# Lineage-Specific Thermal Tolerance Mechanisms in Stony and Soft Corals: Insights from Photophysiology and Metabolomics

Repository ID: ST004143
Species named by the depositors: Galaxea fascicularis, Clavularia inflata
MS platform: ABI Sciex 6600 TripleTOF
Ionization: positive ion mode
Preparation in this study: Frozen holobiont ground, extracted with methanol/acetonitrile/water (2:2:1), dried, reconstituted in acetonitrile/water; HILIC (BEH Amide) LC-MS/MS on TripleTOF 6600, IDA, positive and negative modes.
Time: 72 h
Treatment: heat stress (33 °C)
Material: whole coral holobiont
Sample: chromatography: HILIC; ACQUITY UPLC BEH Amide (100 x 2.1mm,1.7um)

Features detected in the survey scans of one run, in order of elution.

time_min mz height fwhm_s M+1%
2.48 756.613 1.1e7 6 59
2.48 744.616 9.1e6 6 47
2.48 746.630 8.7e6 5 41
2.48 799.601 6.9e6 4 -
2.48 892.629 6.7e6 3 62
2.48 97.076 5.9e6 37 -
2.48 102.128 3.5e6 4 -
2.48 772.647 2.2e6 5 -
2.48 992.593 1.8e6 7 52
2.48 86.287 1.4e6 3 -
2.48 162.077 1.3e6 11 -
2.48 101.035 1.3e6 11 -
2.48 189.113 1.1e6 7 -
2.48 128.107 1.0e6 12 -
2.49 136.062 9.8e6 5 -
2.49 784.584 9.5e6 3 53
2.49 722.629 9.2e6 7 51
2.49 780.612 6.2e6 5 56
2.49 78.287 5.1e6 5 -
2.49 806.628 3.7e6 5 62
2.49 389.145 3.1e6 7 -
2.49 712.638 2.9e6 9 -
2.49 200.053 2.9e6 12 -
2.49 78.399 2.2e6 5 -
2.49 770.634 1.9e6 3 -
2.49 990.577 1.5e6 7 -
2.49 78.511 1.5e6 5 -
2.49 176.118 1.2e6 11 -
2.49 201.113 1.2e6 5 -
2.49 81.178 1.1e6 5 -
2.51 774.566 1.2e7 5 54
2.51 734.627 6.9e6 8 47
2.51 372.383 5.3e6 3 -
2.51 850.594 4.4e6 5 45
2.51 860.600 4.0e6 5 55
2.51 74.287 3.7e6 5 -
2.51 446.326 3.2e6 5 -
2.51 92.068 1.8e6 5 -
2.51 253.145 1.5e6 9 -
2.51 617.456 1.2e6 7 -
2.52 720.613 9.5e6 7 48
2.52 750.567 8.7e6 3 61
2.52 742.598 6.6e6 6 45
2.52 910.641 5.5e6 4 63
2.52 740.582 4.8e6 4 42
2.52 784.546 3.5e6 6 59
2.52 76.954 2.3e6 5 -
2.52 78.063 2.1e6 7 -
2.52 772.549 1.8e6 3 -
2.52 79.621 1.4e6 3 -
2.52 104.992 1.4e6 8 -
2.52 518.421 1.1e6 4 -
2.53 814.593 1.1e7 5 46
2.53 302.305 9.9e6 3 -
2.53 827.598 9.0e6 4 -
2.53 754.597 7.2e6 7 46
2.53 738.568 5.0e6 3 34
2.53 736.644 4.9e6 5 45
2.53 607.183 4.7e6 7 49
2.53 691.261 3.6e6 3 -
2.53 380.279 3.4e6 6 -
2.53 748.550 3.3e6 4 51
2.53 74.063 2.9e6 4 -
2.53 766.538 2.4e6 5 -
2.53 77.178 1.8e6 5 -
2.53 174.077 1.5e6 7 -
2.53 159.066 1.2e6 8 -
2.54 71.172 6.3e6 3 -
2.54 722.535 4.8e6 5 51
2.54 724.644 4.2e6 9 -
2.54 75.621 3.5e6 5 -
2.54 75.397 3.3e6 5 -
2.54 73.839 2.4e6 4 -
2.54 840.649 2.3e6 7 -
2.54 223.108 2.2e6 11 -
2.54 75.732 1.4e6 5 -
2.54 276.039 1.4e6 9 -
2.54 73.951 1.2e6 3 -
2.54 78.959 1.2e6 5 -
2.54 75.173 1.1e6 3 -
2.55 710.535 8.8e6 3 51
2.55 72.730 8.1e6 4 -
2.55 75.844 7.2e6 3 -
2.55 724.550 6.5e6 5 51
2.55 74.063 4.7e6 4 -
2.55 646.505 3.3e6 5 38
2.55 77.402 2.3e6 4 -
2.55 74.175 1.9e6 5 -
2.55 894.702 1.9e6 3 -
2.55 75.508 1.5e6 3 -
2.55 549.177 1.2e6 4 -
2.56 74.287 8.9e6 6 -
2.56 708.520 6.5e6 3 52
2.56 142.098 5.1e6 5 -
2.56 72.506 4.6e6 3 -
2.56 74.399 3.8e6 6 -
2.56 798.564 3.2e6 3 -
2.56 75.956 3.2e6 5 -
2.56 71.284 3.0e6 4 -
2.56 222.055 1.3e6 7 -
2.56 72.393 1.2e6 3 -
2.57 686.535 8.3e6 6 56
2.57 660.521 5.4e6 7 48
2.57 72.841 5.1e6 3 -
2.57 72.282 3.3e6 3 -
2.57 775.627 3.1e6 12 -
2.57 97.991 1.9e6 18 -
2.57 70.724 1.8e6 6 -
2.57 773.613 1.2e6 9 -
2.57 779.657 1.1e6 5 -
2.58 127.087 1.1e7 5 -
2.58 684.520 1.1e7 5 43
2.58 101.107 9.2e6 5 -
2.58 696.520 8.1e6 5 44
2.58 206.046 5.4e6 5 -
2.58 361.358 3.7e6 3 -
2.58 72.617 2.2e6 5 -
2.58 185.059 2.1e6 15 -
2.58 139.098 1.3e6 16 -
2.59 71.173 1.1e7 5 -
2.59 167.048 1.0e7 14 -
2.59 218.046 6.0e6 5 -
2.59 70.949 5.3e6 5 -
2.59 282.013 5.3e6 11 -
2.59 72.506 5.1e6 3 -
2.59 620.489 4.9e6 5 47
2.59 634.504 4.5e6 5 43
2.59 768.634 3.0e6 4 -
2.59 71.060 2.2e6 5 -
2.59 77.615 2.0e6 3 -
2.59 694.504 1.7e6 3 -
2.59 790.563 1.7e6 7 -
2.59 166.097 1.5e6 5 -
2.59 603.460 1.3e6 3 -
2.59 178.109 1.1e6 5 -
2.60 83.060 9.7e6 20 -
2.60 688.492 8.9e6 3 31
2.60 166.051 8.5e6 13 -
2.60 98.975 8.4e6 14 -
2.60 158.012 7.9e6 14 -
2.60 160.045 6.1e6 14 -
2.60 774.623 5.3e6 13 -
2.60 71.284 4.9e6 3 -
2.60 830.587 3.7e6 7 -
2.60 125.025 3.1e6 12 -
2.60 790.656 3.1e6 7 53
2.60 206.077 3.0e6 9 -
2.60 300.024 2.8e6 11 -
2.60 123.040 2.2e6 11 -
2.60 804.670 2.0e6 9 76
2.60 98.097 2.0e6 9 -
2.60 670.504 1.8e6 5 -
2.60 788.640 1.7e6 6 -
2.60 139.018 1.3e6 7 -
2.60 172.087 1.3e6 30 -
2.62 661.483 6.8e6 4 47
2.62 672.520 5.4e6 5 42
2.62 1002.616 5.0e6 4 60
2.62 838.640 3.2e6 4 -
2.62 740.604 3.0e6 4 74
2.62 1007.571 2.8e6 3 -
2.62 323.040 2.5e6 11 -
2.62 385.274 2.4e6 5 -
2.62 802.655 2.4e6 9 -
2.62 182.032 2.2e6 25 -
2.62 152.082 1.1e6 5 -
2.63 738.624 5.8e6 7 54
2.63 282.191 5.0e6 3 -
2.63 674.477 3.5e6 4 -
2.63 663.499 1.7e6 3 -
2.63 199.039 1.6e6 12 -
2.64 130.159 8.2e6 3 -
2.64 762.624 7.9e6 5 56
2.64 647.467 3.5e6 3 -
2.64 345.242 3.3e6 5 -
2.64 601.208 2.9e6 8 38
2.64 662.418 2.7e6 4 -
2.64 752.639 2.6e6 7 -
2.64 596.489 2.3e6 5 -
2.64 831.592 1.8e6 6 -
2.64 740.545 1.6e6 5 -
2.65 615.441 7.5e6 3 38
2.65 988.599 7.2e6 4 62
2.65 70.384 4.4e6 4 -
2.65 712.572 4.2e6 3 48
2.65 686.476 4.2e6 3 -
2.65 608.468 4.0e6 3 -
2.65 995.513 3.7e6 7 61
2.65 792.579 3.3e6 9 -
2.65 108.288 3.3e6 4 -
2.65 493.280 3.2e6 8 -
2.65 777.493 3.1e6 3 -
2.65 361.275 2.7e6 5 -
2.65 660.461 2.5e6 6 -
2.65 779.508 2.3e6 3 -
2.65 357.242 2.2e6 3 -
2.65 1015.502 2.1e6 5 60
2.65 639.501 1.9e6 5 -
2.65 229.195 1.5e6 4 -
2.65 297.991 1.2e6 8 -
2.65 820.666 1.2e6 5 -
2.66 285.221 1.2e7 4 21
2.66 617.456 9.6e6 4 44
2.66 267.211 9.3e6 5 20
2.66 257.190 8.0e6 5 22
2.66 746.593 6.6e6 13 50
2.66 70.608 5.6e6 4 -
2.66 990.616 5.4e6 3 61
2.66 161.132 4.4e6 5 -
2.66 201.164 4.0e6 4 -
2.66 173.132 4.0e6 6 -
2.66 997.527 3.7e6 6 65
2.66 185.132 3.6e6 6 -
2.66 171.117 3.4e6 5 -
2.66 495.296 3.3e6 4 -
2.66 108.512 3.3e6 4 -
2.66 582.452 3.2e6 3 -
2.66 744.579 3.0e6 9 -
2.66 737.612 3.0e6 8 -
2.66 159.117 3.0e6 6 -
2.66 760.608 2.7e6 7 47
2.66 730.563 2.7e6 7 75
2.66 70.719 2.5e6 3 -
2.66 215.179 2.4e6 5 -
2.66 157.101 2.4e6 5 -
2.66 183.117 2.4e6 5 -
2.66 816.574 2.3e6 5 -
2.66 168.081 2.0e6 6 -
2.66 266.036 1.9e6 15 -
2.66 377.269 1.9e6 5 -
2.66 187.148 1.9e6 5 -
2.66 213.164 1.8e6 7 -
2.66 108.623 1.8e6 3 -
2.66 283.205 1.8e6 3 -
2.66 525.358 1.7e6 3 -
2.66 155.085 1.6e6 5 -
2.66 848.586 1.6e6 5 -
2.66 211.148 1.5e6 3 -
2.66 308.064 1.3e6 9 -
2.66 117.070 1.3e6 5 -
2.67 734.592 1.2e7 5 49
2.67 732.577 8.8e6 7 48
2.67 962.584 7.1e6 5 65
2.67 580.436 6.4e6 3 -
2.67 621.452 5.5e6 3 35
2.67 132.102 4.6e6 6 -
2.67 1017.515 3.4e6 4 65
2.67 307.062 3.3e6 11 -
2.67 91.054 3.1e6 7 -
2.67 159.017 3.0e6 16 -
2.67 702.471 2.4e6 3 -
2.67 169.101 2.3e6 5 -
2.67 740.638 2.2e6 6 -
2.67 118.065 2.1e6 8 -
2.67 119.086 2.0e6 6 -
2.67 199.148 1.7e6 9 -
2.67 361.201 1.5e6 3 -
2.67 131.086 1.4e6 3 -
2.67 214.109 1.4e6 14 -
2.67 329.211 1.3e6 3 -
2.67 255.174 1.2e6 3 -
2.68 724.607 9.8e6 7 42
2.68 241.195 9.7e6 5 20
2.68 718.562 9.1e6 9 52
2.68 309.242 7.5e6 5 23
2.68 706.561 5.7e6 7 45
2.68 726.624 5.6e6 7 53
2.68 589.425 4.8e6 4 37
2.68 239.179 4.5e6 6 26
2.68 284.047 3.8e6 10 29
2.68 464.337 3.7e6 7 -
2.68 175.148 3.5e6 6 -
2.68 762.586 2.9e6 5 41
2.68 742.562 2.5e6 6 -
2.68 793.581 2.2e6 7 -
2.68 754.654 2.2e6 5 -
2.68 790.618 1.9e6 11 57
2.68 80.064 1.8e6 3 -
2.68 243.211 1.4e6 7 -
2.68 499.341 1.3e6 5 -
2.68 154.123 1.1e6 17 -
2.68 818.650 1.0e6 13 -
2.68 201.088 9.7e5 20 -
2.69 337.274 1.1e7 5 20
2.69 259.206 1.1e7 5 19
2.69 591.441 1.1e7 4 49
2.69 654.531 7.6e6 12 -
2.69 964.599 7.4e6 5 52
2.69 680.546 6.6e6 9 57
2.69 683.565 6.1e6 10 -
2.69 692.546 5.8e6 6 38
2.69 712.607 5.3e6 5 50
2.69 736.608 5.1e6 8 -
2.69 593.456 5.1e6 4 31
2.69 991.502 4.8e6 3 76
2.69 971.511 4.7e6 3 51
2.69 351.253 4.3e6 5 -
2.69 105.621 3.1e6 4 -
2.69 307.227 2.9e6 5 -
2.69 704.546 2.7e6 5 51
2.69 684.540 2.7e6 3 -
2.69 595.472 2.6e6 4 -
2.69 312.290 2.5e6 3 -
2.69 716.547 2.4e6 9 51
2.69 349.237 2.1e6 7 -
2.69 738.530 1.9e6 4 -
2.69 969.496 1.9e6 3 80
2.69 989.488 1.8e6 3 78
2.69 105.732 1.8e6 3 -
2.69 105.070 1.6e6 8 -
2.69 678.530 1.6e6 9 -
2.69 584.490 1.5e6 3 -
2.69 617.513 1.5e6 3 -
2.69 513.357 1.3e6 3 -
2.69 139.098 1.1e6 62 -
2.70 708.578 1.2e7 8 48
2.70 518.421 1.0e7 3 39
2.70 615.498 5.6e6 3 31
2.70 690.370 4.4e6 8 50
2.70 318.300 4.1e6 7 24
2.70 442.389 2.8e6 4 -
2.70 261.221 2.2e6 4 -
2.70 1007.478 2.2e6 3 -
2.70 714.531 2.0e6 4 -
2.70 421.258 1.8e6 5 -
2.70 162.077 1.3e6 20 -
2.70 475.268 1.3e6 7 -
2.70 199.098 1.2e6 24 -
2.70 491.264 1.2e6 7 -
2.71 666.531 1.1e7 6 46
2.71 313.274 7.9e6 5 17
2.71 585.451 6.0e6 4 38
2.71 609.198 5.6e6 4 48
2.71 926.583 4.8e6 4 52
2.71 928.597 4.4e6 4 46
2.71 930.613 3.7e6 4 51
2.71 931.538 3.2e6 3 52
2.71 589.483 3.2e6 4 43
2.71 933.553 2.8e6 3 59
2.71 695.325 2.7e6 7 34
2.71 688.354 2.7e6 11 38
2.71 670.525 2.6e6 3 -
2.71 650.225 2.6e6 5 47
2.71 225.112 2.3e6 6 -
2.71 734.555 2.2e6 13 48
2.71 935.569 2.2e6 3 -
2.71 932.628 1.9e6 3 -
2.71 549.178 1.7e6 3 -
2.71 187.098 1.4e6 20 -
2.71 361.237 1.3e6 5 -
2.71 98.060 9.9e5 18 -
2.71 137.071 9.6e5 18 -
2.73 100.076 1.1e7 17 -
2.73 698.591 7.9e6 9 46
2.73 587.467 5.7e6 3 33
2.73 141.007 5.3e6 19 -
2.73 311.258 4.9e6 5 -
2.73 640.516 3.7e6 9 38
2.73 82.065 3.4e6 17 -
2.73 143.004 2.8e6 18 -
2.73 934.644 2.3e6 3 -
2.73 690.531 2.0e6 15 -
2.73 583.436 1.9e6 3 -
2.73 924.568 1.5e6 3 -
2.73 693.309 1.5e6 5 -
2.73 174.995 1.3e6 22 -
2.73 184.030 8.4e5 14 -
2.73 665.519 8.4e5 3 -
2.74 295.238 3.8e6 3 -
2.74 111.067 3.7e6 129 -
2.74 107.049 2.1e6 5 -
2.74 166.072 1.4e6 4 -
2.74 161.014 1.1e6 18 -
2.74 704.485 1.1e6 3 -
2.74 166.098 1.1e6 16 -
2.74 133.968 1.0e6 12 -
2.74 632.435 8.4e5 7 -
2.75 117.955 2.9e6 17 -
2.75 502.389 1.9e6 4 -
2.75 638.500 1.6e6 7 -
2.75 285.242 1.4e6 5 -
2.75 72.081 1.4e6 20 -
2.75 74.931 9.4e5 11 -
2.75 86.097 9.2e5 17 -
2.76 115.958 8.9e6 17 -
2.76 504.405 8.5e6 3 30
2.76 137.059 2.7e6 5 -
2.76 152.983 2.4e6 16 -
2.76 671.565 2.3e6 15 28
2.76 198.010 2.3e6 19 -
2.76 833.597 2.0e6 3 -
2.76 252.904 2.0e6 7 -
2.76 454.389 1.9e6 5 -
2.76 250.907 1.8e6 7 -
2.76 114.091 1.1e6 16 -
2.76 254.901 1.0e6 5 -
2.76 80.948 9.8e5 14 -
2.76 173.916 8.4e5 6 -
2.77 234.041 3.3e6 5 -
2.77 154.980 1.7e6 17 -
